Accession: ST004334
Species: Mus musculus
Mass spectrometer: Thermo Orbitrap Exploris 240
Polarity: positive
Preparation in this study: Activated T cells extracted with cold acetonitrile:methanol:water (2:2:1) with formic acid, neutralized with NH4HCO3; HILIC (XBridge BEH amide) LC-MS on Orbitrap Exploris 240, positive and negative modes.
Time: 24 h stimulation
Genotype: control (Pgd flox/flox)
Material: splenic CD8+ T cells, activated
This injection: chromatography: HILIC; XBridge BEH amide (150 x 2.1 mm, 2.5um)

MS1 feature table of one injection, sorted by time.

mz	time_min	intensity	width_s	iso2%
198.185	2.71	5.8e4	4	-
350.217	2.71	4.6e4	6	-
378.194	2.71	4.6e4	6	-
179.043	2.71	4.3e4	6	-
448.233	2.73	5.0e5	6	-
163.133	2.73	4.9e5	7	-
309.114	2.73	2.6e5	7	-
294.191	2.73	2.4e5	5	-
174.112	2.73	2.1e5	4	-
142.086	2.73	2.0e5	4	-
678.479	2.73	2.0e5	4	-
761.376	2.73	1.6e5	5	-
157.084	2.73	1.4e5	13	-
485.358	2.73	1.4e5	7	-
208.169	2.73	9.6e4	6	-
833.270	2.73	8.6e4	4	-
212.164	2.73	7.4e4	7	-
364.109	2.73	7.1e4	4	-
123.964	2.73	6.2e4	8	-
353.091	2.73	5.8e4	4	-
529.248	2.73	4.8e4	5	-
178.122	2.73	4.6e4	5	-
794.591	2.73	4.2e4	5	-
669.205	2.75	5.2e5	6	-
702.537	2.75	4.9e5	6	-
146.117	2.75	2.0e5	5	-
572.437	2.75	1.3e5	4	-
312.217	2.75	1.2e5	6	-
296.186	2.75	1.2e5	4	-
538.164	2.75	1.0e5	4	-
322.223	2.75	6.8e4	5	-
182.154	2.75	5.0e4	4	-
442.404	2.75	4.4e4	5	-
306.192	2.76	1.6e5	5	-
368.228	2.76	1.6e5	5	-
429.191	2.76	1.5e5	6	-
447.201	2.76	1.4e5	6	-
202.143	2.76	1.0e5	6	-
347.083	2.76	9.5e4	5	-
426.369	2.76	8.8e4	5	-
